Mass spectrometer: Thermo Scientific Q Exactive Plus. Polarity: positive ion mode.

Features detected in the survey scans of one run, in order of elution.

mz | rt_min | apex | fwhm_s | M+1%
386.2564 | 8.21 | 7.4e5 | 4 | 31
421.7511 | 8.22 | 3.4e6 | 8 | 44
413.2379 | 8.22 | 1.8e6 | 6 | 39
444.2800 | 8.22 | 4.7e5 | 8 | 46
119.0491 | 8.22 | 4.5e5 | 5 | -
872.5413 | 8.24 | 2.8e6 | 3 | 45
606.3688 | 8.24 | 2.2e6 | 8 | 52
459.3033 | 8.24 | 1.5e6 | 3 | 42
382.2156 | 8.24 | 4.5e5 | 6 | -
305.1495 | 8.25 | 9.6e5 | 6 | 18
650.3588 | 8.25 | 7.7e5 | 10 | 34
597.8556 | 8.25 | 5.9e5 | 8 | 54
447.7654 | 8.25 | 5.1e5 | 4 | 43
222.1125 | 8.25 | 4.8e5 | 5 | -
589.3423 | 8.25 | 4.8e5 | 8 | 61
337.1756 | 8.26 | 3.9e6 | 3 | 18
497.3113 | 8.26 | 6.9e5 | 10 | 51
358.2334 | 8.26 | 5.8e5 | 3 | -
240.1430 | 8.28 | 2.8e6 | 4 | 18
437.2543 | 8.28 | 1.3e6 | 10 | 38
551.2705 | 8.28 | 1.1e6 | 4 | 32
607.3122 | 8.28 | 8.7e5 | 10 | 36
426.2458 | 8.28 | 7.7e5 | 5 | 43
339.1915 | 8.28 | 6.9e5 | 4 | 22
479.2779 | 8.28 | 6.3e5 | 4 | -
231.6298 | 8.28 | 4.4e5 | 3 | -
485.3469 | 8.29 | 4.5e5 | 3 | 31
91.0542 | 8.30 | 6.1e5 | 9 | -
349.2201 | 8.32 | 2.0e6 | 4 | 35
340.7069 | 8.32 | 1.4e6 | 4 | 33
318.1962 | 8.32 | 9.9e5 | 4 | 30
253.1508 | 8.32 | 7.9e5 | 4 | 25
229.1436 | 8.33 | 6.9e5 | 4 | 13
663.3793 | 8.33 | 6.4e5 | 4 | 29
408.2696 | 8.36 | 6.8e5 | 4 | 38
494.1953 | 8.36 | 5.1e5 | 8 | 24
635.3071 | 8.37 | 3.7e6 | 4 | 38
443.7644 | 8.37 | 3.6e6 | 8 | 40
435.2511 | 8.37 | 1.8e6 | 6 | 43
449.3123 | 8.37 | 1.2e6 | 3 | 24
346.2126 | 8.37 | 8.9e5 | 4 | 42
916.5680 | 8.38 | 2.4e6 | 3 | 40
488.2698 | 8.38 | 2.0e6 | 4 | 24
628.3822 | 8.38 | 1.9e6 | 8 | 58
387.1648 | 8.38 | 1.9e6 | 5 | 20
223.1442 | 8.38 | 1.7e6 | 5 | 15
481.3166 | 8.38 | 1.5e6 | 4 | 40
432.2228 | 8.38 | 1.4e6 | 5 | 24
409.1468 | 8.38 | 1.1e6 | 5 | 23
619.8690 | 8.38 | 5.1e5 | 8 | 71
237.0755 | 8.38 | 4.7e5 | 5 | -
519.3243 | 8.40 | 6.8e5 | 9 | 48
448.2590 | 8.42 | 7.5e5 | 4 | 42
459.2674 | 8.44 | 1.3e6 | 10 | 38
418.2332 | 8.44 | 4.8e5 | 4 | 21
650.3949 | 8.45 | 1.8e6 | 9 | 28
503.2777 | 8.45 | 7.5e5 | 3 | 26
694.3850 | 8.45 | 7.3e5 | 10 | 36
182.0812 | 8.45 | 5.5e5 | 4 | -
339.1914 | 8.45 | 5.3e5 | 3 | -
633.3685 | 8.45 | 4.4e5 | 8 | -
396.2314 | 8.46 | 5.4e5 | 4 | -
461.2391 | 8.48 | 1.2e6 | 5 | -
636.3101 | 8.48 | 8.9e5 | 4 | -
318.1573 | 8.48 | 6.3e5 | 3 | 29
650.8967 | 8.49 | 1.1e6 | 9 | -
461.3118 | 8.49 | 8.5e5 | 3 | 29
724.4316 | 8.50 | 3.6e6 | 4 | 35
465.7773 | 8.50 | 3.3e6 | 7 | 40
362.7197 | 8.50 | 3.3e6 | 4 | 32
98.9841 | 8.50 | 2.2e6 | 3 | -
457.2638 | 8.50 | 1.8e6 | 6 | 36
340.2091 | 8.50 | 1.8e6 | 4 | 30
503.3297 | 8.50 | 8.7e5 | 4 | 59
430.2826 | 8.50 | 6.7e5 | 5 | 44
354.2064 | 8.50 | 6.5e5 | 4 | 33
641.8818 | 8.50 | 4.5e5 | 10 | 77
960.5939 | 8.52 | 1.2e6 | 4 | 50
218.2115 | 8.53 | 3.6e6 | 4 | 11
637.3226 | 8.53 | 1.6e6 | 4 | 37
541.3370 | 8.53 | 7.2e5 | 10 | 50
673.4108 | 8.53 | 4.5e5 | 9 | -
481.7820 | 8.54 | 5.2e5 | 10 | 45
470.2717 | 8.56 | 6.9e5 | 4 | 46
174.1852 | 8.56 | 6.5e5 | 4 | -
663.8945 | 8.57 | 4.5e5 | 8 | 66
127.0154 | 8.58 | 3.3e6 | 5 | -
98.5120 | 8.58 | 2.4e6 | 427 | -
672.4080 | 8.58 | 1.6e6 | 9 | 71
228.1359 | 8.58 | 1.5e6 | 5 | 8
481.2803 | 8.58 | 1.4e6 | 9 | -
205.0600 | 8.58 | 6.8e5 | 5 | -
472.7671 | 8.58 | 5.0e5 | 7 | 43
487.7902 | 8.62 | 3.3e6 | 7 | 42
479.2769 | 8.62 | 1.8e6 | 6 | 45
1004.6204 | 8.62 | 8.5e5 | 5 | 50
525.3431 | 8.62 | 7.7e5 | 4 | 46
738.4110 | 8.62 | 6.3e5 | 9 | 44
563.3505 | 8.62 | 5.7e5 | 10 | 53
445.2084 | 8.62 | 4.6e5 | 3 | -
532.2959 | 8.64 | 1.5e6 | 4 | 24
431.1910 | 8.64 | 1.5e6 | 5 | 20
694.4211 | 8.64 | 1.1e6 | 8 | 66
378.2226 | 8.64 | 7.8e5 | 9 | 40
452.2955 | 8.64 | 6.6e5 | 4 | 48
476.2487 | 8.65 | 8.4e5 | 6 | 17
453.1728 | 8.65 | 6.1e5 | 6 | 26
468.9589 | 8.65 | 4.4e5 | 10 | -
768.4581 | 8.66 | 2.6e6 | 4 | 35
362.2221 | 8.66 | 1.9e6 | 4 | 33
376.2197 | 8.66 | 1.1e6 | 4 | 40
503.2933 | 8.68 | 1.3e6 | 9 | 43
355.1174 | 8.68 | 8.3e5 | 4 | 21
492.2849 | 8.68 | 6.6e5 | 4 | 51
413.1204 | 8.68 | 5.9e5 | 4 | 25
607.3118 | 8.68 | 4.5e5 | 4 | 40
418.2331 | 8.68 | 4.4e5 | 4 | 29
570.3016 | 8.73 | 7.1e5 | 3 | 33
494.7801 | 8.73 | 5.0e5 | 9 | 38
509.8032 | 8.74 | 2.9e6 | 7 | 47
501.2897 | 8.74 | 1.6e6 | 6 | 46
637.3224 | 8.74 | 1.1e6 | 3 | 40
1048.6461 | 8.74 | 1.1e6 | 3 | 54
716.4339 | 8.74 | 8.5e5 | 7 | 65
547.3562 | 8.74 | 8.5e5 | 3 | 52
659.3041 | 8.74 | 7.9e5 | 3 | 43
585.3634 | 8.74 | 5.9e5 | 9 | 51
483.6340 | 8.74 | 5.8e5 | 7 | 83
364.2227 | 8.74 | 5.2e5 | 5 | -
535.8171 | 8.74 | 4.6e5 | 3 | 42
341.1469 | 8.74 | 4.5e5 | 4 | 18
326.2535 | 8.77 | 9.6e5 | 10 | 16
474.3085 | 8.77 | 6.1e5 | 4 | 51
309.2270 | 8.78 | 2.7e6 | 11 | 17
514.2979 | 8.78 | 5.4e5 | 4 | 56
391.7224 | 8.78 | 5.2e5 | 5 | 30
400.2356 | 8.80 | 1.4e6 | 9 | 37
398.2326 | 8.81 | 1.5e6 | 3 | 39
812.4840 | 8.81 | 1.4e6 | 4 | 41
384.2350 | 8.81 | 1.4e6 | 3 | -
738.4470 | 8.81 | 5.1e5 | 8 | 60
486.2230 | 8.81 | 4.8e5 | 7 | 33
525.3064 | 8.82 | 1.3e6 | 10 | 46
470.2645 | 8.84 | 1.5e6 | 3 | 29
462.1965 | 8.84 | 4.8e5 | 14 | 24
665.7422 | 8.84 | 4.8e5 | 6 | 92
607.3766 | 8.84 | 4.4e5 | 10 | 64
531.8162 | 8.85 | 2.4e6 | 6 | 51
576.3219 | 8.85 | 1.3e6 | 4 | 30
498.3093 | 8.85 | 5.6e5 | 9 | 76
569.3702 | 8.85 | 4.8e5 | 3 | 82
391.1384 | 8.86 | 2.8e6 | 4 | 20
373.1279 | 8.86 | 2.6e6 | 4 | 20
523.3028 | 8.86 | 1.5e6 | 5 | 49
475.2170 | 8.86 | 1.2e6 | 4 | 27
1092.6725 | 8.86 | 6.6e5 | 4 | 49
520.2745 | 8.86 | 6.1e5 | 4 | -
413.1203 | 8.86 | 5.2e5 | 5 | -
202.1436 | 8.89 | 9.6e5 | 6 | 10
484.3014 | 8.89 | 8.9e5 | 14 | 30
234.2064 | 8.89 | 6.9e5 | 4 | -
496.3212 | 8.89 | 4.9e5 | 4 | 59
324.2379 | 8.90 | 5.6e5 | 10 | 19
512.9849 | 8.90 | 4.6e5 | 8 | 80
459.2234 | 8.92 | 1.4e6 | 5 | 27
547.3193 | 8.92 | 1.1e6 | 8 | 51
281.1019 | 8.93 | 8.5e5 | 4 | 16
262.1650 | 8.93 | 6.9e5 | 4 | -
227.1278 | 8.93 | 6.4e5 | 4 | -
422.2487 | 8.94 | 1.6e6 | 9 | 40
413.7355 | 8.94 | 6.2e5 | 5 | 38
267.1226 | 8.96 | 2.8e6 | 4 | 14
420.2457 | 8.96 | 1.7e6 | 4 | 42
335.1600 | 8.96 | 1.7e6 | 6 | 17
406.2483 | 8.96 | 1.0e6 | 4 | -
379.5712 | 8.96 | 9.8e5 | 3 | 60
856.5102 | 8.96 | 9.4e5 | 3 | 48
373.8959 | 8.96 | 7.5e5 | 4 | 54
303.1340 | 8.96 | 6.7e5 | 9 | 17
285.1332 | 8.96 | 6.4e5 | 7 | 15
249.1122 | 8.96 | 5.8e5 | 6 | -
553.8296 | 8.97 | 2.1e6 | 6 | 64
545.3160 | 8.97 | 1.4e6 | 5 | 49
390.9222 | 8.97 | 1.2e6 | 3 | 56
1136.6986 | 8.97 | 6.7e5 | 3 | 56
695.0929 | 8.97 | 5.0e5 | 6 | 121
518.3345 | 9.01 | 5.6e5 | 4 | 53
659.3045 | 9.02 | 5.9e5 | 3 | -
349.1756 | 9.02 | 5.9e5 | 4 | -
709.7683 | 9.02 | 4.5e5 | 6 | 97
569.3326 | 9.04 | 1.1e6 | 9 | 52
492.2912 | 9.04 | 8.5e5 | 3 | 25
637.3227 | 9.04 | 6.7e5 | 4 | -
506.2227 | 9.04 | 5.6e5 | 12 | -
620.3484 | 9.05 | 1.2e6 | 4 | 29
405.5978 | 9.06 | 3.6e6 | 4 | 66
394.2469 | 9.06 | 2.4e6 | 3 | 57
399.9223 | 9.06 | 2.0e6 | 3 | 59
388.5712 | 9.06 | 1.7e6 | 3 | 59
466.2004 | 9.06 | 1.3e6 | 4 | 23
567.3295 | 9.06 | 1.1e6 | 5 | 61
519.2431 | 9.06 | 1.0e6 | 4 | 26
575.8428 | 9.08 | 1.9e6 | 6 | 58
444.2619 | 9.08 | 1.8e6 | 8 | 39
442.2589 | 9.09 | 1.7e6 | 4 | 44
900.5363 | 9.09 | 7.8e5 | 4 | 41
435.7487 | 9.09 | 7.4e5 | 5 | 38
428.2616 | 9.09 | 6.3e5 | 4 | -
623.3432 | 9.09 | 4.5e5 | 4 | 27
408.9221 | 9.16 | 3.5e6 | 3 | 59
414.5976 | 9.16 | 3.5e6 | 3 | 56
604.3660 | 9.16 | 3.1e6 | 3 | 60
403.2467 | 9.16 | 2.4e6 | 3 | 59
591.3456 | 9.16 | 8.7e5 | 8 | 61
606.3690 | 9.17 | 4.1e6 | 7 | 57
418.2123 | 9.17 | 3.7e6 | 4 | 27
597.8558 | 9.17 | 1.6e6 | 6 | 59
589.3425 | 9.17 | 8.6e5 | 6 | 65
410.2576 | 9.17 | 8.2e5 | 4 | 64
231.1378 | 9.17 | 6.6e5 | 4 | 21
468.3066 | 9.19 | 7.8e5 | 6 | 27
305.1860 | 9.19 | 7.1e5 | 6 | 21
180.1019 | 9.19 | 5.8e5 | 8 | -
349.1759 | 9.19 | 5.6e5 | 4 | -
466.2005 | 9.20 | 8.6e5 | 4 | 25
464.2721 | 9.21 | 1.9e6 | 4 | 41
466.2751 | 9.21 | 1.8e6 | 8 | 48
457.7618 | 9.21 | 7.6e5 | 5 | 44
944.5629 | 9.21 | 6.0e5 | 3 | 47
550.2488 | 9.23 | 6.1e5 | 10 | -
505.2937 | 9.24 | 1.6e6 | 3 | 27
664.3745 | 9.24 | 1.0e6 | 4 | 36
613.3588 | 9.24 | 8.9e5 | 9 | 61
563.2695 | 9.24 | 8.2e5 | 4 | 32
634.8923 | 9.25 | 3.5e6 | 3 | 60
417.9221 | 9.25 | 3.2e6 | 3 | 61
626.3791 | 9.25 | 2.0e6 | 3 | 64
184.1153 | 9.25 | 1.6e6 | 5 | 9
628.3822 | 9.27 | 3.3e6 | 7 | 64
424.9330 | 9.27 | 1.9e6 | 6 | 68
619.8690 | 9.27 | 1.2e6 | 6 | 62
611.3560 | 9.27 | 7.4e5 | 5 | 69
419.2573 | 9.27 | 6.3e5 | 5 | 54
413.5819 | 9.27 | 5.6e5 | 4 | 61
621.3277 | 9.31 | 1.4e6 | 5 | 38
413.1494 | 9.31 | 5.9e5 | 6 | -
472.2437 | 9.33 | 3.0e6 | 4 | 27
486.2848 | 9.33 | 2.2e6 | 3 | 58
296.1624 | 9.33 | 7.9e5 | 3 | -
237.1597 | 9.33 | 7.2e5 | 5 | 15
988.5876 | 9.33 | 6.0e5 | 3 | 39
635.8731 | 9.33 | 4.9e5 | 8 | 47
656.9050 | 9.35 | 3.4e6 | 4 | 56
488.2879 | 9.35 | 2.2e6 | 7 | 46
648.3919 | 9.35 | 2.0e6 | 4 | 58
420.2278 | 9.35 | 1.9e6 | 4 | 28
470.2282 | 9.35 | 1.1e6 | 4 | 25
479.7747 | 9.35 | 8.2e5 | 5 | 49
475.2466 | 9.35 | 6.8e5 | 3 | -
422.5814 | 9.35 | 6.3e5 | 6 | 69
252.1429 | 9.35 | 4.6e5 | 3 | 23
650.3949 | 9.36 | 2.8e6 | 7 | 68
439.6082 | 9.36 | 2.7e6 | 6 | 69
641.8817 | 9.36 | 1.1e6 | 6 | 65
433.9328 | 9.36 | 1.0e6 | 6 | 57
428.2572 | 9.36 | 8.9e5 | 5 | 74
633.3683 | 9.36 | 6.5e5 | 6 | 64
371.1123 | 9.37 | 1.7e6 | 4 | 23
279.1802 | 9.37 | 9.8e5 | 9 | 13
635.3714 | 9.37 | 8.7e5 | 8 | -
296.2067 | 9.37 | 6.3e5 | 9 | 16
436.9291 | 9.39 | 5.4e5 | 3 | -
498.9813 | 9.39 | 4.6e5 | 10 | 70
708.4004 | 9.40 | 1.0e6 | 5 | 30
607.2948 | 9.40 | 8.9e5 | 4 | 34
594.2750 | 9.40 | 7.1e5 | 10 | 26
657.3844 | 9.41 | 9.3e5 | 8 | 29
589.3018 | 9.41 | 7.6e5 | 4 | 45
623.3435 | 9.41 | 6.1e5 | 3 | -
606.3876 | 9.41 | 5.2e5 | 3 | -
678.9181 | 9.42 | 2.9e6 | 3 | 58
670.4048 | 9.42 | 1.7e6 | 3 | 65
615.3145 | 9.42 | 8.1e5 | 5 | 42
332.1886 | 9.42 | 6.0e5 | 3 | -
1185.6557 | 9.42 | 5.5e5 | 5 | -
672.4079 | 9.44 | 2.5e6 | 6 | 63
508.2979 | 9.44 | 2.0e6 | 5 | 61
448.6081 | 9.44 | 1.5e6 | 5 | 51
442.9324 | 9.44 | 1.5e6 | 4 | 69
437.2569 | 9.44 | 1.0e6 | 5 | 68
297.1704 | 9.44 | 1.0e6 | 4 | 30
655.3813 | 9.44 | 5.0e5 | 6 | 88
1032.6147 | 9.44 | 4.7e5 | 5 | -
434.2560 | 9.44 | 4.4e5 | 4 | -
663.8949 | 9.45 | 1.0e6 | 6 | 63
236.1280 | 9.45 | 5.2e5 | 4 | -
510.3008 | 9.46 | 2.4e6 | 7 | 47
501.7877 | 9.46 | 1.0e6 | 5 | 59
657.8858 | 9.46 | 5.6e5 | 8 | -
136.0214 | 9.48 | 1.6e6 | 9 | 10
451.6042 | 9.48 | 7.5e5 | 4 | -
445.9287 | 9.48 | 4.5e5 | 4 | 79
343.1654 | 9.49 | 1.3e6 | 4 | 22
296.1623 | 9.49 | 1.0e6 | 4 | 33
1181.6265 | 9.49 | 8.2e5 | 4 | 71
147.8272 | 9.49 | 4.7e5 | 6 | -
700.9311 | 9.50 | 2.5e6 | 3 | 60
472.2437 | 9.50 | 2.4e6 | 7 | 30
692.4178 | 9.50 | 1.5e6 | 3 | 61
97.4246 | 9.50 | 7.9e5 | 10 | -
613.2993 | 9.50 | 7.5e5 | 7 | 34
679.3970 | 9.50 | 6.8e5 | 7 | 77
480.6261 | 9.50 | 4.8e5 | 3 | 99
365.2068 | 9.52 | 4.1e6 | 4 | 20
694.4209 | 9.52 | 1.8e6 | 6 | 67
463.2833 | 9.53 | 1.6e6 | 6 | 64
457.6078 | 9.53 | 1.6e6 | 6 | 68
451.9323 | 9.53 | 1.2e6 | 5 | 78
458.9432 | 9.53 | 7.7e5 | 6 | 71
685.9077 | 9.53 | 6.4e5 | 6 | 80
530.3108 | 9.54 | 2.3e6 | 3 | 46
385.2305 | 9.54 | 8.3e5 | 4 | 32
651.3217 | 9.54 | 8.1e5 | 5 | 38
752.4264 | 9.54 | 6.3e5 | 5 | 45
638.3013 | 9.54 | 6.1e5 | 9 | 41
532.3138 | 9.56 | 2.0e6 | 7 | 48
347.1965 | 9.56 | 6.0e5 | 4 | -
466.2786 | 9.56 | 5.4e5 | 4 | -
460.6047 | 9.56 | 4.4e5 | 4 | 69
523.8007 | 9.57 | 7.5e5 | 6 | 49
312.1230 | 9.57 | 4.7e5 | 5 | -
731.4579 | 9.58 | 2.2e6 | 4 | 81
722.9447 | 9.58 | 8.4e5 | 4 | 67
714.4313 | 9.58 | 4.8e5 | 3 | 67
222.1854 | 9.60 | 8.7e5 | 4 | 17
477.9590 | 9.61 | 1.5e6 | 7 | 71
472.2834 | 9.61 | 1.4e6 | 6 | 74
716.4343 | 9.61 | 1.0e6 | 6 | 68
466.6082 | 9.61 | 9.5e5 | 6 | 69
473.6187 | 9.62 | 7.4e5 | 7 | 67
480.9550 | 9.62 | 6.7e5 | 4 | -
560.8373 | 9.64 | 3.0e6 | 4 | 55
552.3237 | 9.64 | 1.6e6 | 4 | 54
744.9574 | 9.65 | 5.6e5 | 4 | 73
554.3272 | 9.66 | 1.7e6 | 7 | 59
753.4705 | 9.66 | 1.5e6 | 4 | 80
545.8135 | 9.66 | 6.7e5 | 5 | 57
498.3096 | 9.68 | 3.8e6 | 6 | 79
492.6343 | 9.68 | 1.7e6 | 6 | 63
486.9587 | 9.68 | 1.5e6 | 5 | 74
481.2836 | 9.68 | 1.1e6 | 5 | 64
488.2939 | 9.68 | 8.5e5 | 7 | 63
738.4473 | 9.68 | 6.6e5 | 6 | 73
695.3477 | 9.68 | 5.9e5 | 5 | 34
407.2436 | 9.69 | 1.3e6 | 3 | 35
682.3275 | 9.69 | 4.9e5 | 10 | 32
347.1965 | 9.70 | 5.4e5 | 5 | -
495.6306 | 9.70 | 5.0e5 | 4 | -
388.1600 | 9.70 | 4.8e5 | 4 | 20
582.8503 | 9.73 | 3.0e6 | 4 | 57
574.3370 | 9.73 | 1.5e6 | 4 | 60
775.4838 | 9.73 | 1.2e6 | 4 | 79
343.1913 | 9.73 | 4.4e5 | 4 | 32
502.9692 | 9.74 | 9.0e5 | 6 | 71
512.9850 | 9.76 | 3.7e6 | 7 | 75
576.3402 | 9.76 | 1.6e6 | 6 | 50
507.3097 | 9.76 | 1.5e6 | 6 | 72
501.6339 | 9.76 | 1.4e6 | 5 | 76
495.9586 | 9.76 | 1.0e6 | 4 | 73
760.4604 | 9.76 | 5.4e5 | 6 | 72
309.0869 | 9.77 | 1.4e6 | 4 | 19
567.8270 | 9.77 | 5.7e5 | 5 | 60
291.1703 | 9.77 | 5.5e5 | 15 | 20
510.3060 | 9.77 | 4.5e5 | 4 | -
190.0862 | 9.78 | 2.2e6 | 5 | 10
130.0651 | 9.78 | 8.4e5 | 5 | -
756.4004 | 9.80 | 3.7e6 | 4 | 36
797.4969 | 9.80 | 9.7e5 | 3 | 75
739.3739 | 9.80 | 5.3e5 | 4 | 38
600.2070 | 9.80 | 4.8e5 | 4 | -
429.2569 | 9.81 | 1.4e6 | 4 | 39
527.6604 | 9.82 | 3.6e6 | 6 | 81
604.8635 | 9.82 | 2.5e6 | 4 | 61
521.9851 | 9.82 | 1.6e6 | 6 | 71
516.3095 | 9.82 | 1.5e6 | 5 | 82
596.3503 | 9.82 | 1.5e6 | 3 | 62
510.6344 | 9.82 | 1.2e6 | 5 | 81
361.1070 | 9.82 | 1.1e6 | 4 | 24
726.3536 | 9.82 | 4.5e5 | 10 | 36
517.6446 | 9.84 | 8.6e5 | 7 | 69
524.9814 | 9.84 | 5.0e5 | 4 | -
598.3533 | 9.85 | 1.4e6 | 6 | 53
432.1863 | 9.85 | 8.8e5 | 4 | 17
589.8399 | 9.85 | 5.3e5 | 5 | 66
373.2737 | 9.85 | 4.4e5 | 4 | 25
535.3248 | 9.86 | 3.2e6 | 4 | 82
819.5099 | 9.86 | 9.2e5 | 3 | 79
365.2044 | 9.86 | 7.8e5 | 5 | 33
232.1456 | 9.88 | 8.7e5 | 4 | -
411.1337 | 9.88 | 8.5e5 | 4 | 24
